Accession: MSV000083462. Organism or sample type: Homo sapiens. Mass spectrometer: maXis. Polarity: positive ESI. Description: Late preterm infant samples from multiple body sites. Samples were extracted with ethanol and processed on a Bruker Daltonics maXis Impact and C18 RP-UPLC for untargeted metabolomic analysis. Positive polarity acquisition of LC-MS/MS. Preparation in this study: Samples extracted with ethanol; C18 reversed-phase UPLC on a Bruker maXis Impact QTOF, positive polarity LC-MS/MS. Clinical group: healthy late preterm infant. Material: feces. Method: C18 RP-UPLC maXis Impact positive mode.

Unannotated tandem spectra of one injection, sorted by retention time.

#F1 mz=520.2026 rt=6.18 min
99.0412 (33), 105.0306 (109), 149.0548 (999), 150.0579 (104), 184.0677 (31), 193.0789 (70), 337.1179 (48)

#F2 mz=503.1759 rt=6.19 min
105.0302 (124), 149.0547 (999), 150.0580 (108), 193.0793 (49)

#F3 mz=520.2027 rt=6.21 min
105.0300 (125), 149.0547 (999), 150.0580 (113), 184.0673 (452), 193.0795 (85), 337.1173 (52)

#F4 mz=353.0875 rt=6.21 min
93.0641 (51), 133.0976 (50), 136.9953 (50), 145.0972 (69), 149.1282 (60), 151.1074 (69), 164.9896 (73), 197.0075 (49), 233.0710 (999), 234.0730 (109), 291.2236 (64), 319.2162 (74), 337.1948 (121), 351.2015 (121)

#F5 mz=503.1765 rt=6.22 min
99.0418 (32), 105.0301 (142), 149.0546 (999), 150.0581 (113), 193.0786 (42), 282.0749 (91), 373.2153 (33)

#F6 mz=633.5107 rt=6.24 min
81.0687 (121), 141.1212 (162), 149.0547 (774), 149.1259 (118), 155.1375 (157), 245.2182 (285), 253.2452 (160), 263.2279 (272), 279.2249 (194), 281.2387 (456), 299.2495 (999), 300.2534 (193), 337.0942 (455), 373.2161 (116)

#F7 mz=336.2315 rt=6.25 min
105.0307 (972), 106.0320 (173), 149.0546 (999), 150.0591 (257), 151.0586 (83), 160.9852 (88), 178.9966 (193), 197.0060 (697), 215.0157 (981), 229.0689 (139), 247.0774 (156), 261.0929 (98), 267.0468 (165), 285.0567 (221)

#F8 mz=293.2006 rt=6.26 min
91.0530 (38), 95.0463 (111), 105.0302 (66), 107.0455 (37), 109.0594 (40), 121.0608 (77), 135.0723 (34), 151.1064 (407), 165.1200 (61), 177.1242 (34), 178.9957 (32), 197.0042 (75), 215.0122 (85), 293.2012 (999)

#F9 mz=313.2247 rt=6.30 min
105.0299 (368), 149.0544 (999), 150.0573 (64), 293.2013 (66), 313.2243 (230)

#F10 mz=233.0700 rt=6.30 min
73.0261 (133), 101.0197 (999), 102.0223 (59), 105.0319 (75), 110.9727 (42), 128.9802 (66), 130.9985 (45), 146.9918 (123), 165.0017 (70), 174.9828 (43), 178.9938 (39), 215.0136 (51), 231.0426 (44)

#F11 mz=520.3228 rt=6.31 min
86.0940 (53), 104.1035 (235), 124.9953 (53), 184.0666 (999), 185.0697 (55), 337.2623 (33), 502.3149 (41), 520.3226 (188)

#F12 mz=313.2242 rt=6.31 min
105.0299 (311), 149.0544 (999), 150.0583 (60), 293.2014 (62), 313.2246 (220)

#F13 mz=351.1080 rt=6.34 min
85.0974 (64), 89.0574 (102), 105.0293 (96), 119.0493 (43), 133.0817 (77), 149.0550 (79), 159.1119 (40), 164.0730 (34), 195.1167 (101), 215.0149 (45), 249.0551 (39), 277.0794 (37), 349.2257 (39), 351.1086 (999)

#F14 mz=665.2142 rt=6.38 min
337.0930 (766), 338.0963 (149), 351.1078 (999), 352.1108 (208), 353.1129 (34)

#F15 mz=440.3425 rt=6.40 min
85.0997 (181), 89.0571 (719), 133.0804 (999), 134.0854 (232), 145.0975 (161), 149.0520 (299), 177.1056 (317), 178.1121 (124), 180.9832 (127), 203.1720 (131), 283.1655 (403), 347.1980 (130), 365.1472 (170), 423.3198 (229)

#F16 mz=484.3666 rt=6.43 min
85.0974 (380), 89.0568 (948), 119.0815 (246), 133.0812 (999), 149.0517 (406), 177.1061 (319), 310.2985 (430), 327.1927 (270), 401.2934 (313), 419.3018 (424), 429.2819 (388), 447.2894 (471), 461.1805 (461), 467.3401 (311)

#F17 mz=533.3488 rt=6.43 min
105.0296 (85), 149.0538 (999), 150.0577 (71), 193.0791 (93), 533.3485 (348)

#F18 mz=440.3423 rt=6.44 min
89.0578 (661), 105.0293 (999), 121.0559 (353), 133.0798 (759), 149.0546 (462), 157.0926 (304), 177.1049 (601), 215.0168 (567), 233.0699 (672), 247.0751 (436), 278.0725 (736), 285.0502 (312), 367.1624 (293), 381.1752 (424)

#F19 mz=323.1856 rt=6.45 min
109.0007 (115), 136.9943 (999), 155.0041 (154), 211.0644 (44)

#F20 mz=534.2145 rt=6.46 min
105.0299 (106), 149.0537 (999), 150.0567 (97), 193.0777 (107)

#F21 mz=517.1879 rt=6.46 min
105.0292 (120), 149.0538 (999), 150.0571 (124), 193.0789 (60)

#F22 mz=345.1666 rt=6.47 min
105.0291 (905), 105.0660 (31), 106.0337 (66), 147.1103 (35), 149.0527 (30), 163.0682 (808), 164.0723 (138), 165.0784 (28), 197.0028 (28), 215.0352 (89), 233.0432 (142), 289.1069 (465), 290.1085 (39), 345.1673 (999)

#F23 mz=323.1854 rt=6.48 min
109.0007 (120), 136.9942 (999), 137.9979 (37), 155.0042 (113), 211.0639 (43)

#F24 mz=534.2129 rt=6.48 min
105.0290 (78), 149.0538 (999), 150.0571 (126), 193.0774 (91), 531.3450 (59), 532.3456 (37)

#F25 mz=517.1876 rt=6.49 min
104.1030 (240), 105.0295 (123), 146.9754 (70), 149.0534 (999), 150.0575 (95), 184.0652 (62), 193.0792 (61), 233.0685 (60), 313.2632 (130), 459.2314 (463), 460.2363 (101), 478.3144 (94), 515.2914 (74), 515.3483 (97)

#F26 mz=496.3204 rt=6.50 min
86.0933 (50), 104.1027 (241), 124.9945 (66), 184.0656 (999), 185.0684 (66), 258.0994 (31), 313.2615 (49), 478.3102 (43), 496.3206 (186)

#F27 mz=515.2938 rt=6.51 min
86.0937 (106), 104.1027 (770), 146.9752 (139), 149.0527 (170), 184.0659 (104), 240.0874 (71), 313.2601 (308), 314.2638 (60), 459.2307 (999), 460.2342 (157), 478.3091 (232), 485.7572 (95), 486.2607 (70), 515.2960 (169)

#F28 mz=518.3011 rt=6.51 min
86.0934 (125), 104.1024 (669), 146.9756 (189), 149.0527 (134), 184.0652 (130), 313.2612 (302), 314.2646 (61), 459.2308 (999), 460.2350 (240), 478.3107 (155), 479.3140 (68), 515.2950 (68), 515.7974 (66), 518.3013 (175)

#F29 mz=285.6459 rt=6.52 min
104.1025 (465), 112.9863 (304), 130.9965 (389), 136.9262 (282), 139.0260 (152), 149.0040 (163), 162.9407 (166), 172.9435 (216), 180.9517 (211), 184.0658 (999), 190.9551 (245), 198.9621 (214), 216.9678 (224), 228.9649 (177)

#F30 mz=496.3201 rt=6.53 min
86.0933 (54), 104.1026 (241), 124.9944 (73), 184.0654 (999), 185.0684 (70), 258.0996 (31), 313.2606 (48), 478.3098 (39), 496.3202 (164)

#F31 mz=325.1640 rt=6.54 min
98.9806 (334), 110.9801 (146), 136.9926 (81), 138.9730 (564), 156.9831 (999), 158.9873 (42), 197.0023 (48), 213.0430 (80), 215.0145 (48)

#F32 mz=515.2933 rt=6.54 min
89.0564 (73), 104.1020 (700), 146.9761 (135), 149.0531 (73), 184.0643 (117), 313.2611 (250), 314.2665 (73), 459.2282 (999), 460.2356 (172), 478.3068 (160), 479.3152 (78), 513.2587 (101), 513.3367 (207), 515.2940 (170)

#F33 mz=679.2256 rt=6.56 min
337.0909 (999), 337.1857 (39), 338.0944 (199), 365.1212 (669), 366.1240 (148)

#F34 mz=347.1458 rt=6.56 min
105.0295 (999), 106.0326 (402), 107.0334 (87), 136.0473 (62), 149.0530 (145), 163.0686 (492), 164.0709 (299), 165.0731 (226), 178.9931 (68), 197.0047 (205), 215.0136 (264), 235.0271 (95), 291.0848 (82), 347.1432 (56)

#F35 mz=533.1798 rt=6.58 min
105.0292 (937), 106.0322 (85), 163.0684 (723), 164.0718 (80), 197.0039 (83), 215.0133 (127), 359.0656 (53), 362.1130 (859), 363.1160 (108), 399.0949 (107), 503.1178 (999), 504.1210 (313), 505.1227 (61), 521.1260 (121)

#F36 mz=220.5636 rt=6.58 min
56.9689 (36), 77.0336 (88), 95.0455 (147), 105.0299 (739), 116.9961 (34), 150.9771 (253), 160.9847 (152), 168.9881 (101), 178.9938 (396), 197.0040 (596), 198.0062 (42), 200.9966 (36), 215.0140 (999), 216.0202 (67)

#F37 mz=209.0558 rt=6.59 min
77.0367 (53), 95.0461 (202), 105.0296 (999), 149.0538 (354), 160.9864 (50), 178.9959 (141), 197.0024 (309)

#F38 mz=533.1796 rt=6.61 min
105.0290 (980), 106.0322 (89), 163.0681 (772), 164.0717 (87), 197.0032 (102), 215.0133 (142), 359.0647 (63), 362.1126 (753), 363.1169 (105), 399.0946 (108), 503.1172 (999), 504.1203 (320), 505.1217 (67), 521.1242 (121)

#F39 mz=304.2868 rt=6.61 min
91.0506 (887), 92.0536 (57), 212.2282 (999), 213.2315 (153), 304.2878 (802)

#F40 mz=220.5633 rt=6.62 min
77.0378 (46), 95.0461 (193), 105.0294 (688), 106.0310 (49), 116.9950 (54), 132.9694 (43), 150.9784 (158), 160.9841 (243), 168.9900 (82), 178.9938 (325), 197.0035 (771), 209.0185 (38), 215.0131 (999), 216.0153 (89)

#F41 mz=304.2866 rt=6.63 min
91.0505 (999), 92.0542 (69), 212.2275 (969), 213.2303 (145), 304.2869 (926)

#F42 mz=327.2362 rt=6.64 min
105.0293 (124), 109.0964 (31), 133.0953 (38), 149.0529 (35), 163.0673 (36), 178.9963 (40), 197.0055 (61), 215.0117 (97), 285.0529 (25), 327.2360 (999)

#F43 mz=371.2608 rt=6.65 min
95.0825 (9), 105.0284 (135), 106.0322 (11), 111.0757 (10), 147.1100 (13), 149.0539 (25), 163.0688 (79), 197.0046 (10), 215.0134 (22), 371.2610 (999)

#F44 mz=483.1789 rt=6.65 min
86.0920 (142), 104.1030 (945), 105.0277 (111), 124.9945 (224), 149.0525 (93), 163.0679 (71), 184.0647 (997), 215.0129 (65), 233.0706 (135), 313.2613 (222), 339.2768 (171), 407.0439 (67), 481.1957 (69), 483.1776 (999)

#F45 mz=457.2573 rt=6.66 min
105.0286 (5), 313.1499 (12), 454.1718 (26), 455.1723 (10), 457.2572 (999)

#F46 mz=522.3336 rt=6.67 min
86.0931 (39), 104.1023 (225), 124.9938 (50), 184.0648 (999), 185.0679 (64), 339.2745 (60), 504.3221 (44), 522.3331 (232)

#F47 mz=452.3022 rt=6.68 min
89.0560 (201), 105.0284 (199), 107.0664 (116), 111.0391 (145), 145.1150 (297), 149.0538 (98), 155.0634 (999), 157.0795 (267), 163.1268 (424), 173.0737 (118), 217.0972 (143), 295.0606 (199), 317.1817 (186), 331.1363 (112)

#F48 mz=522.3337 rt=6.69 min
86.0934 (35), 104.1023 (218), 124.9944 (56), 184.0650 (999), 185.0683 (65), 258.0981 (30), 339.2740 (56), 504.3245 (44), 522.3338 (222)

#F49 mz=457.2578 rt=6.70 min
89.0548 (5), 105.0279 (10), 109.0966 (5), 133.0790 (6), 145.0909 (5), 149.0541 (5), 159.1063 (6), 163.0683 (6), 313.1532 (14), 320.6857 (7), 416.3326 (9), 454.1721 (60), 455.1772 (18), 457.2582 (999)

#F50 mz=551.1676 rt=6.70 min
105.0292 (117), 149.0530 (999), 150.0562 (99), 193.0779 (64), 548.3636 (31)

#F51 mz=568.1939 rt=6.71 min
105.0287 (93), 149.0531 (999), 150.0562 (111), 193.0766 (111), 199.1720 (146), 227.1655 (243), 228.1684 (32), 295.2254 (33), 340.2448 (137), 453.3229 (40)

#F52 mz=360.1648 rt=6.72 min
105.0289 (960), 106.0323 (65), 163.0680 (999), 164.0715 (97), 178.9934 (33), 197.0031 (66), 215.0128 (102)

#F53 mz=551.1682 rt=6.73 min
105.0289 (191), 149.0530 (999), 150.0560 (103), 163.0679 (267), 164.0701 (31), 193.0780 (76), 333.0791 (92), 548.3608 (101), 549.3621 (39)

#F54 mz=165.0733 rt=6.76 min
77.0360 (243), 95.0451 (353), 96.0484 (40), 105.0303 (999), 106.0333 (154)

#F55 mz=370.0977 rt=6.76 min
95.0439 (33), 105.0287 (999), 106.0320 (75), 163.0681 (471), 164.0709 (39), 209.0156 (36), 253.0051 (91)

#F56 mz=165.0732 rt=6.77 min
77.0358 (253), 95.0449 (348), 96.0479 (35), 105.0305 (999), 106.0331 (155)

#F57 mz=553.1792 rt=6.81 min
89.0562 (44), 105.0291 (101), 106.0439 (45), 133.0808 (41), 149.0516 (95), 163.0682 (113), 164.0721 (28), 227.1161 (42), 293.1968 (36), 333.0798 (193), 334.0760 (46), 431.1486 (159), 432.1524 (35), 553.1781 (999)

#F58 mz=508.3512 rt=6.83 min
86.0930 (104), 104.1016 (851), 105.0282 (278), 105.1054 (63), 124.9934 (181), 163.0670 (395), 184.0642 (999), 185.0662 (64), 301.0941 (116), 362.1096 (355), 399.0910 (174), 503.1128 (335), 504.1147 (60), 508.3521 (522)

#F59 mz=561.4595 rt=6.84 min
89.0566 (74), 95.0804 (72), 109.0957 (81), 121.0584 (81), 133.0791 (96), 293.2303 (89), 307.2476 (115), 321.2605 (77), 405.3556 (68), 419.3654 (100), 543.4528 (119), 544.4547 (69), 559.3507 (75), 561.4611 (999)

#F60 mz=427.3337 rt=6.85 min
105.0283 (73), 137.0886 (61), 149.0887 (91), 163.0663 (46), 163.1030 (72), 165.0817 (999), 166.0849 (108), 177.0815 (110), 191.0954 (110), 203.0951 (52), 205.1110 (156), 215.0105 (55), 219.1276 (41), 427.3311 (55)
